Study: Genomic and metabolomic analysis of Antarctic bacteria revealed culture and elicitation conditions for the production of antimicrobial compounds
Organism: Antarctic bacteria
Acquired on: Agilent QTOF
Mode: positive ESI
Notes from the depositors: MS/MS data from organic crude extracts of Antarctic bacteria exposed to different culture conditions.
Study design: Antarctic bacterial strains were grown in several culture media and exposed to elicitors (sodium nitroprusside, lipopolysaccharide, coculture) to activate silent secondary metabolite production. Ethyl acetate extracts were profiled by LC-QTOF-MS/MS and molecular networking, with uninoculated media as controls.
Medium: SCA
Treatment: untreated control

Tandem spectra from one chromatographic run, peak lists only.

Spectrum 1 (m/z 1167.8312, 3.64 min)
{"mz": 203.959, "int": 2}
{"mz": 329.088, "int": 1}
{"mz": 443.284, "int": 2}
{"mz": 545.049, "int": 1}
{"mz": 600.104, "int": 1}
{"mz": 897.443, "int": 1}
{"mz": 897.577, "int": 3}
{"mz": 1033.595, "int": 2}
{"mz": 1034.630, "int": 1}
{"mz": 1161.675, "int": 1}
{"mz": 1163.595, "int": 1}
{"mz": 1167.844, "int": 100}

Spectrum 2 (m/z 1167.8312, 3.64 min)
{"mz": 97.099, "int": 4}
{"mz": 117.088, "int": 4}
{"mz": 207.028, "int": 4}
{"mz": 281.055, "int": 2}
{"mz": 311.302, "int": 2}
{"mz": 430.093, "int": 2}
{"mz": 682.991, "int": 3}
{"mz": 897.587, "int": 7}
{"mz": 898.577, "int": 2}
{"mz": 898.606, "int": 3}
{"mz": 925.608, "int": 2}
{"mz": 965.596, "int": 2}
{"mz": 1137.759, "int": 4}
{"mz": 1167.840, "int": 100}

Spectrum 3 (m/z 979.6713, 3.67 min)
{"mz": 219.171, "int": 3}
{"mz": 283.254, "int": 3}
{"mz": 287.137, "int": 1}
{"mz": 317.163, "int": 2}
{"mz": 331.219, "int": 2}
{"mz": 373.340, "int": 2}
{"mz": 693.393, "int": 1}
{"mz": 695.408, "int": 46}
{"mz": 696.412, "int": 14}
{"mz": 697.407, "int": 4}
{"mz": 713.416, "int": 2}
{"mz": 777.531, "int": 3}
{"mz": 781.526, "int": 1}
{"mz": 979.683, "int": 100}

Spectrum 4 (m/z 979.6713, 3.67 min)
{"mz": 59.048, "int": 3}
{"mz": 695.414, "int": 100}
{"mz": 696.415, "int": 40}
{"mz": 697.413, "int": 11}
{"mz": 698.412, "int": 2}
{"mz": 713.427, "int": 2}
{"mz": 979.684, "int": 8}

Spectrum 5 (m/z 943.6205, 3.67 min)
{"mz": 289.244, "int": 2}
{"mz": 389.788, "int": 1}
{"mz": 563.375, "int": 4}
{"mz": 606.467, "int": 1}
{"mz": 701.239, "int": 1}
{"mz": 929.745, "int": 1}
{"mz": 938.445, "int": 1}
{"mz": 939.409, "int": 1}
{"mz": 940.289, "int": 1}
{"mz": 943.631, "int": 100}

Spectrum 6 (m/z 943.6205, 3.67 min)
{"mz": 71.090, "int": 2}
{"mz": 221.141, "int": 3}
{"mz": 242.283, "int": 3}
{"mz": 292.233, "int": 3}
{"mz": 309.158, "int": 1}
{"mz": 311.290, "int": 10}
{"mz": 642.198, "int": 3}
{"mz": 674.503, "int": 3}
{"mz": 713.647, "int": 1}
{"mz": 742.543, "int": 2}
{"mz": 758.560, "int": 3}
{"mz": 894.620, "int": 3}
{"mz": 939.101, "int": 1}
{"mz": 943.632, "int": 100}

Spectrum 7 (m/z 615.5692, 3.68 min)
{"mz": 323.186, "int": 100}
{"mz": 330.237, "int": 13}
{"mz": 330.735, "int": 43}
{"mz": 361.283, "int": 55}
{"mz": 395.241, "int": 29}
{"mz": 431.361, "int": 58}
{"mz": 509.086, "int": 43}
{"mz": 543.291, "int": 26}
{"mz": 562.411, "int": 80}
{"mz": 599.343, "int": 35}
{"mz": 599.370, "int": 86}
{"mz": 612.073, "int": 19}
{"mz": 613.734, "int": 17}

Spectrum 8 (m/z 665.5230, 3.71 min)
{"mz": 286.206, "int": 1}
{"mz": 297.276, "int": 1}
{"mz": 341.025, "int": 1}
{"mz": 418.800, "int": 1}
{"mz": 496.272, "int": 1}
{"mz": 497.278, "int": 1}
{"mz": 554.346, "int": 1}
{"mz": 602.396, "int": 1}
{"mz": 609.415, "int": 1}
{"mz": 609.604, "int": 1}
{"mz": 610.391, "int": 1}
{"mz": 665.532, "int": 100}

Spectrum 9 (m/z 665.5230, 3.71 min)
{"mz": 265.134, "int": 1}
{"mz": 283.255, "int": 1}
{"mz": 297.276, "int": 1}
{"mz": 337.268, "int": 1}
{"mz": 340.279, "int": 1}
{"mz": 384.142, "int": 1}
{"mz": 384.283, "int": 1}
{"mz": 441.202, "int": 1}
{"mz": 458.812, "int": 1}
{"mz": 517.462, "int": 1}
{"mz": 553.338, "int": 1}
{"mz": 609.394, "int": 4}
{"mz": 611.396, "int": 1}
{"mz": 665.530, "int": 100}

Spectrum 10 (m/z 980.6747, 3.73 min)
{"mz": 59.047, "int": 2}
{"mz": 117.092, "int": 4}
{"mz": 313.214, "int": 4}
{"mz": 390.326, "int": 12}
{"mz": 445.116, "int": 6}
{"mz": 696.403, "int": 13}
{"mz": 977.645, "int": 3}
{"mz": 978.002, "int": 3}
{"mz": 980.687, "int": 100}

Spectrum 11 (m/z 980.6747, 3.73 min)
{"mz": 81.036, "int": 10}
{"mz": 233.173, "int": 11}
{"mz": 295.192, "int": 17}
{"mz": 389.269, "int": 15}
{"mz": 446.122, "int": 12}
{"mz": 498.245, "int": 22}
{"mz": 626.393, "int": 10}
{"mz": 659.432, "int": 13}
{"mz": 694.388, "int": 11}
{"mz": 696.418, "int": 53}
{"mz": 739.367, "int": 13}
{"mz": 796.537, "int": 10}
{"mz": 882.588, "int": 10}
{"mz": 980.689, "int": 100}

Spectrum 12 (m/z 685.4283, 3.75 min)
{"mz": 685.436, "int": 100}

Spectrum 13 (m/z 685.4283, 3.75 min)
{"mz": 685.438, "int": 100}
{"mz": 685.552, "int": 2}
{"mz": 685.893, "int": 1}

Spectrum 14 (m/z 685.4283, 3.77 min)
{"mz": 685.362, "int": 1}
{"mz": 685.438, "int": 100}
{"mz": 685.600, "int": 1}
{"mz": 685.641, "int": 1}

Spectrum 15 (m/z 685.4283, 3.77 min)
{"mz": 685.438, "int": 100}
{"mz": 685.610, "int": 1}

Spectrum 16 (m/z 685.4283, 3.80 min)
{"mz": 557.048, "int": 1}
{"mz": 685.437, "int": 100}

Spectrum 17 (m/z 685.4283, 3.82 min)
{"mz": 681.395, "int": 1}
{"mz": 685.438, "int": 100}

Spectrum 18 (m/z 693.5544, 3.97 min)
{"mz": 587.035, "int": 34}
{"mz": 609.793, "int": 11}
{"mz": 610.692, "int": 24}
{"mz": 681.810, "int": 12}
{"mz": 693.559, "int": 100}

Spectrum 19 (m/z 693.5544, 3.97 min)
{"mz": 158.963, "int": 16}
{"mz": 350.986, "int": 25}
{"mz": 372.878, "int": 12}
{"mz": 693.563, "int": 100}

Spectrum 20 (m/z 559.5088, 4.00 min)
{"mz": 436.654, "int": 2}
{"mz": 559.509, "int": 100}

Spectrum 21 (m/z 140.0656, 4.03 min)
{"mz": 52.999, "int": 14}
{"mz": 55.933, "int": 3}
{"mz": 57.934, "int": 9}
{"mz": 74.097, "int": 7}
{"mz": 75.945, "int": 7}
{"mz": 81.057, "int": 6}
{"mz": 96.080, "int": 35}
{"mz": 96.920, "int": 18}
{"mz": 97.923, "int": 4}
{"mz": 112.875, "int": 5}
{"mz": 114.876, "int": 2}
{"mz": 140.067, "int": 100}

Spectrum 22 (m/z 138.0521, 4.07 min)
{"mz": 56.941, "int": 3}
{"mz": 72.936, "int": 13}
{"mz": 74.936, "int": 4}
{"mz": 81.937, "int": 80}
{"mz": 82.937, "int": 6}
{"mz": 83.937, "int": 6}
{"mz": 92.050, "int": 3}
{"mz": 94.063, "int": 5}
{"mz": 96.077, "int": 15}
{"mz": 96.918, "int": 6}
{"mz": 98.963, "int": 3}
{"mz": 109.945, "int": 9}
{"mz": 112.084, "int": 3}
{"mz": 138.055, "int": 100}

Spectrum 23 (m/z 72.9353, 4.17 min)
{"mz": 55.931, "int": 19}
{"mz": 56.942, "int": 100}
{"mz": 58.066, "int": 48}
{"mz": 72.939, "int": 28}

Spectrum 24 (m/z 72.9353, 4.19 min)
{"mz": 55.933, "int": 100}
{"mz": 56.941, "int": 61}
{"mz": 72.937, "int": 57}

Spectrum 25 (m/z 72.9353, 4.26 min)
{"mz": 55.935, "int": 36}
{"mz": 56.939, "int": 30}
{"mz": 58.064, "int": 84}
{"mz": 62.483, "int": 100}
{"mz": 72.936, "int": 43}
